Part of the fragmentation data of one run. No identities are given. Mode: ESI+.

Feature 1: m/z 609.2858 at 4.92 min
609.289: 999; 606.373: 362; 607.310: 325
523.907: 230; 283.147: 226; 353.235: 221
189.108: 217; 93.030: 203; 391.222: 199
293.207: 194; 435.194: 194; 601.305: 185
607.357: 185; 245.138: 181; 294.115: 181
297.077: 176; 175.110: 158; 246.135: 158

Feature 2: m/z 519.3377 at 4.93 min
517.309: 999; 359.241: 940; 517.271: 641
501.335: 522; 502.327: 418; 503.301: 380
277.177: 328; 153.090: 321; 217.136: 321
516.304: 313; 175.153: 306; 341.245: 306
205.120: 298; 235.082: 268; 237.150: 268
143.107: 261; 173.104: 261; 177.114: 261

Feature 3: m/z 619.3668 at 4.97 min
619.375: 999; 583.349: 556; 617.363: 477
601.360: 458; 227.127: 394; 369.220: 384
335.225: 335; 431.261: 310; 617.400: 300
179.109: 285; 209.115: 280; 413.251: 280
617.323: 276; 189.112: 271; 245.133: 271
584.358: 266; 416.237: 256; 415.232: 236

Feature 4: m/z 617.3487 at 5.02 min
227.126: 999; 615.324: 856; 133.101: 813
419.240: 699; 426.250: 699; 581.336: 699
189.115: 671; 99.024: 614; 223.130: 614
361.143: 571; 601.356: 557; 601.322: 542
111.137: 528; 293.153: 528; 314.117: 528
357.189: 528; 597.336: 528; 146.097: 514

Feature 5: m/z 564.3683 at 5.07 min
561.345: 999; 245.137: 876; 562.337: 780
149.096: 766; 276.206: 684; 201.163: 629
233.086: 602; 369.225: 602; 211.113: 588
267.156: 588; 335.214: 575; 525.361: 575
317.227: 534; 271.209: 520; 527.322: 520
157.093: 493; 275.122: 479; 529.334: 479

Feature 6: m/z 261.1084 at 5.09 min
261.111: 999; 173.085: 233; 129.094: 209
242.945: 203; 181.155: 197; 166.083: 191
99.078: 185; 221.118: 180; 151.110: 174
187.073: 168; 250.130: 155; 215.063: 150
217.171: 132; 233.159: 132; 243.159: 126
243.196: 126; 226.157: 114; 245.179: 102

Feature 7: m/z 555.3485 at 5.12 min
555.351: 999; 227.125: 793; 125.093: 690
552.315: 650; 189.114: 547; 487.342: 452
211.136: 444; 393.195: 412; 553.329: 412
399.237: 404; 519.336: 404; 179.106: 365
233.150: 365; 537.345: 365; 303.184: 357
213.116: 349; 175.101: 333; 271.195: 333

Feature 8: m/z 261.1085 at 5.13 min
261.108: 999; 227.162: 406; 179.111: 262
242.179: 237; 251.117: 237; 177.083: 229
243.142: 229; 149.097: 212; 181.104: 203
215.040: 195; 213.085: 161; 245.069: 152
173.119: 119; 243.896: 68

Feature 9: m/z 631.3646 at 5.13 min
227.128: 999; 245.136: 696; 189.111: 648
613.347: 589; 614.353: 583; 387.230: 428
183.104: 399; 629.258: 345; 369.223: 327
369.173: 315; 471.255: 309; 477.283: 303
171.102: 285; 211.138: 280; 349.201: 280
484.259: 268; 444.293: 262; 167.104: 250

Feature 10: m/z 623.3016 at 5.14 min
621.352: 999; 623.298: 798; 621.371: 503
309.205: 457; 163.110: 434; 225.113: 418
621.307: 418; 621.380: 410; 215.136: 333
227.922: 333; 337.099: 310; 369.237: 310
253.077: 302; 249.095: 294; 262.045: 294
417.212: 287; 609.352: 287; 260.201: 279

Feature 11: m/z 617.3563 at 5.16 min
429.245: 999; 599.341: 852; 189.111: 508
581.331: 473; 415.230: 397; 411.239: 370
227.127: 330; 617.359: 330; 427.201: 290
615.354: 285; 430.252: 254; 167.106: 236
183.098: 223; 361.233: 223; 597.362: 219
583.357: 210; 171.099: 205; 250.149: 196

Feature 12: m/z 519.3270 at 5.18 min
519.327: 999; 517.278: 365; 517.318: 336
167.109: 245; 242.049: 174; 502.333: 170
123.073: 166; 503.301: 158; 278.183: 153
301.169: 153; 179.087: 149; 189.092: 149
245.148: 149; 108.093: 141; 223.173: 141
501.284: 141; 208.098: 137; 375.224: 137

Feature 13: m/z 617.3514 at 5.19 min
227.126: 999; 397.219: 553; 585.329: 497
189.114: 374; 565.363: 306; 415.234: 302
603.335: 272; 433.245: 268; 429.247: 264
411.241: 238; 183.099: 230; 601.363: 221
133.101: 213; 367.264: 191; 460.730: 191
228.129: 187; 379.221: 187; 615.314: 183

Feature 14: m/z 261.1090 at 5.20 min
261.109: 999; 221.110: 218; 207.159: 212
244.176: 212; 225.150: 205; 197.104: 192
243.038: 192; 109.075: 185; 179.073: 185
210.165: 185; 209.161: 179; 205.120: 172
187.119: 152; 245.135: 152; 245.185: 152
109.091: 146; 184.111: 146; 123.077: 139

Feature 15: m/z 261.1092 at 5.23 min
261.111: 999; 206.155: 338; 105.069: 269
123.079: 248; 184.097: 248; 93.068: 193
125.056: 193; 175.093: 193; 133.098: 186
207.135: 179; 227.162: 172; 209.155: 158
247.113: 158; 225.143: 152; 173.132: 117
189.121: 103; 143.920: 90

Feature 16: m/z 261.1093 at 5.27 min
261.108: 999; 125.094: 305; 192.091: 305
151.118: 236; 252.163: 215; 227.158: 208
224.200: 201; 251.259: 187; 259.168: 187
187.095: 180; 207.001: 173; 95.089: 160
245.007: 160; 174.046: 118

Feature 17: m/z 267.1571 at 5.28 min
267.154: 999; 187.079: 244; 210.991: 207
196.092: 202; 149.127: 197; 115.040: 170
251.209: 170; 151.118: 149; 249.146: 144
168.112: 138; 127.113: 133; 181.158: 133
251.111: 128; 153.085: 112; 231.142: 112
232.230: 112; 177.815: 106; 249.180: 106

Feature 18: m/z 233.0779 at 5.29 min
233.078: 999; 149.938: 246; 167.014: 246
151.110: 215; 214.997: 207; 98.137: 161
109.058: 161; 175.154: 161; 133.144: 46

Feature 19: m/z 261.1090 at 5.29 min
261.111: 999; 113.058: 166; 181.113: 145
244.226: 140; 125.096: 136; 99.078: 127
245.117: 127; 127.111: 123; 190.076: 118
243.195: 118; 231.063: 114; 244.204: 105
145.103: 101; 154.134: 92; 197.111: 92
143.104: 83; 173.091: 83; 227.168: 70

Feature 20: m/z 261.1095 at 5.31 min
261.108: 999; 243.193: 308; 183.141: 172
242.145: 150; 111.114: 136; 189.166: 132
190.115: 132; 101.060: 119; 121.049: 114
224.210: 106; 209.147: 97; 199.056: 88
227.178: 75

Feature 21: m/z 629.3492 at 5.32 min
227.128: 999; 143.107: 966; 189.110: 845
469.243: 768; 627.325: 758; 627.374: 680
253.145: 615; 351.207: 582; 125.096: 571
251.159: 538; 615.340: 461; 382.722: 450
425.266: 450; 594.393: 450; 142.127: 428
161.099: 428; 167.086: 417; 428.227: 417

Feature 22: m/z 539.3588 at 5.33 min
537.305: 999; 537.338: 570; 197.128: 370
119.087: 363; 536.325: 355; 523.364: 303
189.127: 289; 137.063: 281; 312.155: 281
319.224: 274; 195.101: 266; 201.126: 266
172.113: 259; 217.142: 259; 283.148: 259
261.178: 252; 93.066: 244; 109.071: 244

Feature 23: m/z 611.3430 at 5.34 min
611.343: 999; 227.129: 626; 609.335: 466
423.238: 321; 608.347: 290; 335.188: 248
597.352: 238; 163.110: 228; 441.226: 223
245.137: 217; 253.142: 217; 579.322: 212
97.096: 207; 411.231: 207; 95.130: 202
243.113: 191; 491.312: 191; 153.083: 186

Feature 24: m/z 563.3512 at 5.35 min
563.359: 999; 561.337: 783; 291.200: 257
447.273: 236; 363.209: 228; 448.277: 228
511.362: 196; 506.322: 192; 385.216: 184
227.122: 171; 529.411: 167; 121.073: 163
373.217: 163; 535.634: 163; 405.685: 159
509.363: 159; 328.200: 151; 392.189: 151

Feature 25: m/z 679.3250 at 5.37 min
337.104: 999; 679.331: 481; 365.140: 284
169.119: 226; 659.387: 226; 365.188: 217
432.255: 217; 338.109: 205; 184.078: 201
366.202: 201; 491.232: 184; 615.394: 184
365.229: 180; 180.109: 167; 97.102: 163
366.233: 163; 294.101: 150; 363.197: 150

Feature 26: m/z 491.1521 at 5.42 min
334.096: 999; 149.060: 191; 475.104: 167
105.033: 153; 335.098: 116; 371.081: 62
160.991: 52; 179.002: 48; 389.090: 40
476.111: 35; 215.022: 30; 336.093: 26
489.283: 25; 249.045: 23; 285.062: 23
106.036: 22; 390.092: 22; 223.028: 20

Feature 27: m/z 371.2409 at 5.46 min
371.246: 999; 149.061: 614; 93.070: 565
241.123: 336; 97.103: 319; 353.236: 311
109.127: 303; 225.123: 279; 316.235: 279
259.094: 270; 369.235: 270; 109.102: 262
149.080: 262; 228.867: 262; 261.089: 254
125.096: 246; 252.169: 246; 293.153: 246

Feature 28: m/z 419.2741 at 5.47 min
419.275: 999; 242.104: 201; 129.078: 186
187.027: 182; 284.137: 178; 345.147: 154
299.149: 150; 378.169: 150; 189.111: 146
377.197: 146; 400.247: 146; 417.253: 138
199.151: 134; 109.102: 130; 343.287: 130
123.079: 126; 141.091: 126; 173.133: 126

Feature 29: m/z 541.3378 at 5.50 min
541.334: 999; 227.128: 813; 523.363: 639
369.230: 500; 399.237: 473; 245.143: 433
109.102: 406; 189.113: 366; 183.099: 326
539.296: 313; 337.245: 300; 505.353: 300
539.360: 300; 221.158: 293; 227.166: 293
507.332: 293; 507.367: 286; 97.078: 280

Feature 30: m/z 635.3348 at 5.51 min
635.343: 999; 337.105: 706; 633.368: 280
249.106: 257; 409.251: 238; 521.360: 225
161.097: 220; 201.129: 192; 317.178: 192
291.161: 183; 367.179: 183; 441.207: 183
227.131: 179; 612.365: 174; 215.102: 170
603.395: 170; 131.087: 165; 475.232: 165

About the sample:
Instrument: maXis
Run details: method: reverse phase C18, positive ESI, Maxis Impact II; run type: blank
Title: Lululemon clothes study
MassIVE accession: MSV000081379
